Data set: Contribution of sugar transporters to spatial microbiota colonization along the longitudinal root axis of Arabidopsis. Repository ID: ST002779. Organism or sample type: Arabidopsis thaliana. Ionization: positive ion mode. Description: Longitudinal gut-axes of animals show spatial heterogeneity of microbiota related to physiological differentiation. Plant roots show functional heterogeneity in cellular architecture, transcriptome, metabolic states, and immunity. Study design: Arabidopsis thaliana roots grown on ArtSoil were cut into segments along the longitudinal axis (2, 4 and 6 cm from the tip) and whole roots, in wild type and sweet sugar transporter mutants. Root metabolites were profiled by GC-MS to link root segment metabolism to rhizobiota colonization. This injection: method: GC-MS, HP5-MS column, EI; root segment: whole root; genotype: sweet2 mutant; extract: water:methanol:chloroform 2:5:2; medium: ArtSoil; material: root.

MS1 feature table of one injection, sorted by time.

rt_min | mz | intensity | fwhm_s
6.67 | 274.0 | 1.9e3 | 1
6.68 | 112.1 | 4.7e3 | 2
6.68 | 89.0 | 4.5e3 | 2
6.68 | 111.0 | 2.8e3 | 2
6.68 | 61.0 | 3.9e3 | 2
6.68 | 83.0 | 3.3e3 | 2
6.68 | 98.0 | 3.0e3 | 2
6.69 | 101.9 | 2.9e3 | 2
6.69 | 95.0 | 2.1e3 | 2
6.69 | 190.1 | 1.2e4 | 2
6.69 | 100.0 | 7.9e3 | 2
6.69 | 218.1 | 7.8e3 | 1
6.69 | 93.9 | 3.8e3 | 2
6.69 | 87.9 | 3.7e3 | 2
6.69 | 128.0 | 3.5e3 | 2
6.69 | 101.1 | 3.3e3 | 2
6.69 | 114.1 | 2.4e3 | 2
6.69 | 191.0 | 4.0e3 | 2
6.70 | 113.1 | 4.0e3 | 2
6.70 | 85.1 | 1.2e4 | 2
6.70 | 84.0 | 5.9e3 | 2
6.70 | 204.0 | 2.7e3 | 2
6.70 | 99.0 | 2.6e3 | 2
6.78 | 71.1 | 7.8e3 | 2
6.78 | 85.0 | 5.1e3 | 3
6.79 | 155.0 | 1.7e3 | 2
6.81 | 143.9 | 1.8e3 | 3
6.81 | 142.1 | 7.4e3 | 2
6.81 | 143.0 | 6.3e3 | 3
6.81 | 160.0 | 4.0e3 | 2
6.81 | 117.0 | 7.0e3 | 3
6.86 | 225.0 | 7.5e3 | 1
6.86 | 240.0 | 7.2e3 | 1
6.86 | 214.0 | 5.2e3 | 2
6.86 | 332.0 | 4.4e3 | 1
6.86 | 221.0 | 4.1e3 | 1
6.86 | 278.1 | 3.9e3 | 1
6.86 | 120.0 | 2.4e3 | 2
6.86 | 155.0 | 7.4e3 | 2
6.86 | 205.0 | 4.1e3 | 1
6.86 | 88.0 | 3.6e3 | 3
6.86 | 104.0 | 3.0e3 | 2
6.87 | 103.0 | 9.2e3 | 2
6.87 | 204.0 | 7.9e3 | 1
6.87 | 105.0 | 5.3e3 | 2
6.87 | 176.0 | 4.7e3 | 1
6.87 | 101.0 | 3.8e3 | 2
6.88 | 82.1 | 1.5e4 | 1
6.88 | 124.1 | 1.1e4 | 1
6.88 | 67.0 | 1.0e4 | 1
6.88 | 123.1 | 7.5e3 | 1
6.88 | 80.0 | 7.0e3 | 2
6.88 | 94.1 | 7.0e3 | 1
6.88 | 68.0 | 5.2e3 | 2
6.88 | 111.1 | 5.2e3 | 2
6.88 | 93.0 | 4.7e3 | 2
6.88 | 121.0 | 3.4e3 | 1
6.88 | 114.0 | 2.9e3 | 2
6.88 | 113.0 | 2.8e3 | 2
6.88 | 65.0 | 2.4e3 | 2
6.88 | 96.1 | 1.3e4 | 1
6.88 | 122.1 | 1.2e4 | 1
6.88 | 81.1 | 9.6e3 | 2
6.88 | 138.1 | 9.3e3 | 1
6.88 | 95.1 | 9.1e3 | 2
6.88 | 141.1 | 8.4e3 | 1
6.88 | 112.0 | 4.8e3 | 2
6.88 | 108.0 | 4.4e3 | 2
6.88 | 109.0 | 2.8e3 | 2
6.88 | 100.0 | 2.8e3 | 3
6.88 | 168.1 | 1.9e3 | 1
6.92 | 207.0 | 5.2e3 | 2
6.92 | 265.0 | 3.6e3 | 1
6.92 | 192.9 | 1.8e3 | 2
6.92 | 325.1 | 7.9e3 | 1
6.92 | 191.0 | 2.6e3 | 2
6.92 | 248.9 | 2.3e3 | 1
6.93 | 129.0 | 2.1e3 | 2
6.93 | 228.0 | 4.2e3 | 1
6.94 | 140.1 | 3.4e3 | 2
6.94 | 82.1 | 1.5e4 | 1
6.94 | 96.1 | 1.4e4 | 2
6.94 | 124.1 | 1.2e4 | 1
6.94 | 67.0 | 1.0e4 | 2
6.94 | 81.1 | 9.9e3 | 2
6.94 | 138.1 | 9.2e3 | 1
6.94 | 141.1 | 8.3e3 | 1
6.94 | 95.0 | 8.2e3 | 2
6.94 | 123.1 | 7.3e3 | 2
6.94 | 80.0 | 7.3e3 | 2
6.94 | 94.0 | 7.0e3 | 2
6.94 | 111.1 | 5.2e3 | 2
6.94 | 93.0 | 4.7e3 | 2
6.94 | 108.1 | 4.7e3 | 2
6.94 | 112.0 | 4.7e3 | 2
6.94 | 121.1 | 3.0e3 | 2
6.95 | 122.1 | 8.0e3 | 1
6.95 | 105.0 | 3.8e3 | 2
6.95 | 101.0 | 3.6e3 | 2
6.95 | 65.0 | 2.3e3 | 1
6.97 | 168.0 | 2.0e3 | 1
6.97 | 182.0 | 2.8e3 | 2
6.98 | 113.1 | 8.1e3 | 2
6.99 | 171.0 | 8.5e3 | 2
6.99 | 99.0 | 3.2e3 | 3
6.99 | 120.0 | 2.3e3 | 2
6.99 | 161.0 | 1.9e3 | 2
6.99 | 251.1 | 1.1e4 | 2
6.99 | 68.1 | 7.4e3 | 2
6.99 | 143.0 | 5.6e3 | 2
6.99 | 156.0 | 4.4e3 | 1
6.99 | 114.0 | 3.9e3 | 2
6.99 | 185.0 | 3.5e3 | 3
6.99 | 195.0 | 2.7e3 | 1
6.99 | 210.0 | 9.0e3 | 2
6.99 | 212.1 | 7.3e3 | 2
6.99 | 109.0 | 5.0e3 | 3
6.99 | 220.1 | 4.0e3 | 2
6.99 | 206.0 | 1.8e3 | 2
7.00 | 102.0 | 2.6e3 | 2
7.00 | 190.0 | 2.8e3 | 2
7.00 | 219.0 | 2.1e3 | 1
7.02 | 173.0 | 1.8e3 | 1
7.04 | 125.0 | 5.7e3 | 1
7.04 | 169.0 | 3.9e3 | 1
7.04 | 225.0 | 3.0e3 | 2
7.04 | 205.0 | 2.0e3 | 1
7.04 | 221.0 | 1.9e3 | 1
7.07 | 151.1 | 2.3e3 | 2
7.07 | 150.0 | 7.9e3 | 1
7.07 | 136.0 | 3.4e3 | 2
7.07 | 122.0 | 2.5e3 | 2
7.07 | 92.0 | 2.4e3 | 2
7.13 | 144.0 | 1.6e4 | 1
7.13 | 71.1 | 1.5e4 | 2
7.13 | 188.0 | 1.2e4 | 1
7.13 | 176.0 | 1.0e4 | 1
7.13 | 85.1 | 1.0e4 | 2
7.13 | 99.1 | 8.0e3 | 2
7.13 | 113.0 | 6.2e3 | 2
7.13 | 151.0 | 6.0e3 | 2
7.13 | 189.0 | 6.0e3 | 2
7.13 | 137.0 | 1.8e3 | 2
7.13 | 158.0 | 1.2e4 | 1
7.13 | 114.0 | 6.5e3 | 1
7.13 | 143.0 | 5.6e3 | 3
7.13 | 128.0 | 2.3e3 | 2
7.13 | 129.0 | 4.0e3 | 2
7.14 | 177.0 | 4.3e3 | 2
7.15 | 81.0 | 5.1e3 | 2
7.16 | 111.0 | 4.3e3 | 1
7.16 | 250.9 | 3.1e3 | 1
7.16 | 248.9 | 1.9e3 | 2
7.16 | 339.0 | 2.2e3 | 2
7.16 | 154.1 | 2.0e3 | 2
7.17 | 112.0 | 3.6e3 | 2
7.17 | 113.1 | 8.4e3 | 2
7.17 | 98.0 | 3.3e3 | 2
7.21 | 101.0 | 7.4e3 | 2
7.21 | 129.1 | 5.2e3 | 2
7.21 | 116.0 | 4.2e3 | 2
7.21 | 173.0 | 3.5e3 | 2
7.21 | 160.0 | 2.7e3 | 2
7.21 | 111.0 | 2.7e3 | 2
7.25 | 137.0 | 1.9e3 | 2
7.27 | 170.0 | 3.4e3 | 1
7.27 | 129.0 | 2.2e3 | 2
7.27 | 171.0 | 2.0e3 | 2
7.27 | 146.1 | 5.5e3 | 2
7.27 | 188.1 | 5.0e3 | 1
7.28 | 165.0 | 3.1e3 | 2
7.28 | 267.9 | 1.8e3 | 1
7.28 | 152.0 | 6.2e3 | 2
7.28 | 355.1 | 6.0e3 | 1
7.28 | 267.0 | 5.2e3 | 1
7.29 | 356.0 | 2.5e3 | 1
7.29 | 167.0 | 2.2e3 | 2
7.32 | 71.1 | 1.5e4 | 2
7.33 | 85.1 | 1.1e4 | 2
7.33 | 99.1 | 3.6e3 | 2
7.33 | 191.0 | 2.5e3 | 2
7.35 | 116.0 | 1.9e3 | 2
7.37 | 201.1 | 2.7e3 | 2
7.39 | 117.0 | 1.1e4 | 2
7.39 | 129.0 | 2.9e3 | 2
7.39 | 132.0 | 5.1e3 | 2
7.39 | 145.0 | 1.9e3 | 2
7.41 | 128.0 | 8.9e3 | 1
7.42 | 266.9 | 2.7e3 | 1
7.42 | 355.0 | 2.6e3 | 1
7.43 | 179.0 | 2.5e3 | 3
7.44 | 216.1 | 1.3e4 | 1
7.44 | 188.1 | 1.2e4 | 1
7.44 | 114.0 | 5.5e3 | 1
7.44 | 231.0 | 3.0e3 | 1
7.44 | 116.0 | 2.0e3 | 3
7.45 | 146.1 | 5.2e3 | 2
7.45 | 102.0 | 2.4e3 | 2
7.46 | 106.0 | 8.0e3 | 2
7.46 | 195.1 | 6.6e3 | 1
7.46 | 82.6 | 3.9e3 | 1
7.46 | 104.0 | 2.0e3 | 2
7.47 | 178.0 | 4.1e3 | 1
7.47 | 136.0 | 1.9e3 | 2
7.51 | 189.0 | 3.2e3 | 2
7.52 | 172.0 | 1.9e3 | 2
7.52 | 249.9 | 2.6e3 | 2
7.52 | 192.9 | 2.3e3 | 2
7.52 | 205.0 | 2.1e3 | 2
7.52 | 265.0 | 1.5e4 | 1
7.52 | 207.0 | 1.4e4 | 2
7.52 | 249.0 | 8.0e3 | 2
7.52 | 191.0 | 4.5e3 | 2
7.52 | 87.0 | 4.4e3 | 2
7.52 | 251.0 | 3.9e3 | 1
7.52 | 188.1 | 3.2e3 | 2
7.52 | 353.1 | 1.9e3 | 1
7.52 | 96.0 | 1.9e3 | 5
7.53 | 187.1 | 7.3e3 | 1
7.55 | 82.1 | 2.4e3 | 2
7.55 | 68.1 | 3.7e3 | 2
7.55 | 124.1 | 2.4e3 | 2
7.56 | 97.1 | 6.0e3 | 2
7.56 | 89.0 | 3.8e3 | 2
7.56 | 109.1 | 3.3e3 | 2
7.56 | 119.0 | 3.0e3 | 2
7.56 | 137.0 | 2.9e3 | 1
7.56 | 95.0 | 1.8e3 | 2
7.56 | 133.0 | 1.4e4 | 2
7.56 | 256.0 | 1.1e4 | 1
7.56 | 135.0 | 6.9e3 | 2
7.56 | 180.9 | 2.0e3 | 1
7.56 | 211.0 | 1.1e4 | 1
7.56 | 194.9 | 6.2e3 | 1
7.59 | 166.0 | 2.3e3 | 2
7.60 | 151.1 | 3.3e3 | 2
7.64 | 185.0 | 2.2e3 | 2
7.64 | 187.0 | 2.0e3 | 2
7.67 | 103.0 | 1.0e4 | 2
7.67 | 204.0 | 2.2e3 | 1
7.68 | 176.1 | 1.3e4 | 1
7.68 | 86.0 | 8.5e3 | 2
7.68 | 146.1 | 8.3e3 | 2
7.68 | 191.1 | 7.5e3 | 2
7.68 | 119.0 | 6.2e3 | 2
7.68 | 104.0 | 5.6e3 | 2
7.68 | 100.0 | 5.2e3 | 2
7.68 | 218.1 | 4.8e3 | 1
7.68 | 101.0 | 3.6e3 | 2
7.68 | 116.0 | 3.4e3 | 2
7.68 | 105.0 | 3.3e3 | 3
7.68 | 171.1 | 3.2e3 | 2
7.68 | 162.0 | 2.7e3 | 2
7.68 | 88.0 | 2.3e3 | 2
7.69 | 253.0 | 1.1e4 | 1
7.69 | 225.0 | 4.5e3 | 1
7.69 | 227.0 | 3.4e3 | 2
7.69 | 236.9 | 3.5e3 | 1
7.72 | 216.0 | 4.5e3 | 2
7.72 | 172.0 | 2.0e3 | 2
7.72 | 231.1 | 2.0e3 | 1
7.72 | 188.0 | 4.8e3 | 2
7.73 | 97.1 | 6.3e3 | 2
7.73 | 82.1 | 4.0e3 | 1
7.73 | 128.0 | 3.4e3 | 2
7.73 | 111.0 | 2.2e3 | 2
7.74 | 126.1 | 1.4e4 | 2
7.74 | 83.1 | 1.1e4 | 1
7.74 | 141.1 | 1.1e4 | 1
7.74 | 140.1 | 5.2e3 | 2
7.74 | 67.0 | 4.2e3 | 2
7.74 | 68.0 | 3.5e3 | 2
7.77 | 89.0 | 3.6e3 | 2
7.78 | 176.0 | 1.8e3 | 2
7.80 | 139.0 | 4.7e3 | 2
7.80 | 140.0 | 2.8e3 | 2
7.80 | 82.0 | 3.0e3 | 2
7.81 | 112.1 | 9.8e3 | 2
7.81 | 181.1 | 7.4e3 | 2
7.81 | 143.0 | 2.3e3 | 2
7.82 | 169.0 | 1.8e3 | 1
7.86 | 85.1 | 1.3e4 | 2
7.86 | 89.0 | 2.4e3 | 2
7.86 | 216.1 | 1.8e3 | 1
7.89 | 113.1 | 5.5e3 | 2
7.89 | 99.1 | 5.2e3 | 2
7.89 | 98.1 | 6.4e3 | 1
7.89 | 112.1 | 5.7e3 | 2
7.90 | 141.1 | 2.8e3 | 2
7.90 | 95.0 | 3.4e3 | 3
7.92 | 285.1 | 1.1e4 | 1
7.92 | 72.1 | 1.1e4 | 2
7.92 | 118.0 | 6.1e3 | 2
7.92 | 91.0 | 5.1e3 | 2
7.92 | 116.0 | 4.9e3 | 1
7.92 | 108.0 | 4.0e3 | 2
7.92 | 63.0 | 3.5e3 | 2
7.92 | 88.0 | 2.7e3 | 2
7.92 | 200.0 | 2.0e3 | 1
7.92 | 198.0 | 2.0e3 | 2
7.92 | 121.0 | 2.0e3 | 1
7.92 | 109.0 | 1.7e3 | 2
7.93 | 143.0 | 3.8e3 | 2
7.93 | 195.0 | 2.0e3 | 1
7.93 | 132.0 | 7.1e3 | 2
7.93 | 215.1 | 9.2e3 | 1
7.93 | 83.1 | 4.3e3 | 2
7.93 | 145.0 | 1.8e3 | 2
7.93 | 173.0 | 1.8e3 | 1
7.96 | 117.0 | 1.1e4 | 2
7.96 | 369.1 | 8.1e3 | 1
7.96 | 207.0 | 3.7e3 | 2
7.97 | 264.9 | 2.0e3 | 2
7.98 | 156.0 | 6.6e3 | 2
7.99 | 85.1 | 1.4e4 | 2
7.99 | 70.1 | 9.4e3 | 2
7.99 | 141.1 | 5.9e3 | 1
7.99 | 99.1 | 5.1e3 | 2
7.99 | 140.1 | 3.6e3 | 2
7.99 | 113.1 | 3.1e3 | 2
7.99 | 84.1 | 3.0e3 | 2
7.99 | 112.1 | 2.6e3 | 2
7.99 | 86.0 | 3.6e3 | 2
7.99 | 128.0 | 3.5e3 | 2
7.99 | 129.0 | 2.2e3 | 2
7.99 | 142.1 | 2.1e3 | 2
7.99 | 100.0 | 7.8e3 | 2
7.99 | 246.1 | 3.0e3 | 2
7.99 | 101.0 | 2.3e3 | 2
8.03 | 169.0 | 1.5e4 | 1
8.03 | 138.9 | 1.8e3 | 1
8.03 | 193.1 | 1.1e4 | 1
8.04 | 105.1 | 9.6e3 | 1
8.08 | 169.0 | 1.0e4 | 2
8.09 | 227.0 | 5.1e3 | 1
8.09 | 217.0 | 2.3e3 | 2
8.10 | 210.9 | 2.2e3 | 1
8.11 | 159.1 | 2.1e3 | 2
8.15 | 180.0 | 4.8e3 | 1
8.15 | 322.0 | 2.3e3 | 1
8.15 | 379.0 | 2.6e3 | 1
8.16 | 267.0 | 2.4e3 | 2
8.16 | 250.9 | 2.2e3 | 1
8.16 | 370.1 | 1.2e4 | 2
8.16 | 207.0 | 9.7e3 | 2
8.16 | 265.0 | 8.0e3 | 2
8.16 | 371.1 | 7.1e3 | 1
8.16 | 249.0 | 5.1e3 | 1
8.16 | 266.0 | 2.5e3 | 1
8.18 | 99.0 | 1.3e4 | 2
8.18 | 191.0 | 5.6e3 | 3
8.18 | 204.1 | 3.2e3 | 1
8.18 | 146.1 | 8.8e3 | 2
8.18 | 100.0 | 5.5e3 | 2
8.18 | 87.0 | 5.1e3 | 2
8.18 | 135.0 | 4.2e3 | 2
8.18 | 186.0 | 3.7e3 | 2
8.18 | 114.0 | 2.0e3 | 2
8.19 | 174.1 | 1.2e4 | 1
8.21 | 96.0 | 2.3e3 | 4
8.21 | 209.0 | 2.0e3 | 2
8.24 | 66.9 | 2.1e3 | 18
8.25 | 144.0 | 2.9e3 | 2
8.25 | 100.0 | 6.7e3 | 4
8.26 | 248.0 | 9.2e3 | 2
8.27 | 106.0 | 1.1e4 | 2
8.27 | 101.0 | 8.5e3 | 2
8.27 | 145.0 | 3.7e3 | 2
8.27 | 88.0 | 3.6e3 | 2
8.27 | 61.0 | 2.5e3 | 2
8.28 | 103.0 | 1.1e4 | 2
8.28 | 66.9 | 2.4e3 | 4
8.28 | 104.0 | 2.0e3 | 5
8.28 | 89.0 | 4.6e3 | 3
8.28 | 205.1 | 2.6e3 | 1
8.28 | 95.0 | 2.5e3 | 2
8.32 | 98.1 | 3.8e3 | 3
8.32 | 112.1 | 3.1e3 | 5
8.32 | 181.0 | 3.1e3 | 1
8.32 | 228.0 | 2.1e3 | 1
8.32 | 194.0 | 5.4e3 | 1
8.33 | 110.0 | 1.3e4 | 2
8.33 | 336.0 | 7.6e3 | 2
8.33 | 241.0 | 4.4e3 | 1
8.33 | 242.1 | 2.5e3 | 2
8.33 | 210.9 | 2.0e3 | 1
8.33 | 227.0 | 2.4e3 | 1
8.35 | 113.1 | 6.0e3 | 2
8.36 | 144.0 | 2.1e3 | 2
8.37 | 217.0 | 3.6e3 | 2
8.39 | 140.1 | 3.4e3 | 2
8.41 | 209.1 | 1.8e3 | 2
8.42 | 119.1 | 1.6e4 | 2
8.42 | 105.0 | 1.5e4 | 2
8.42 | 64.0 | 9.6e3 | 2
8.42 | 145.1 | 8.8e3 | 2
8.42 | 89.0 | 2.9e3 | 2
8.42 | 63.0 | 2.7e3 | 2
8.42 | 143.0 | 2.7e3 | 2
8.42 | 128.0 | 1.2e4 | 2
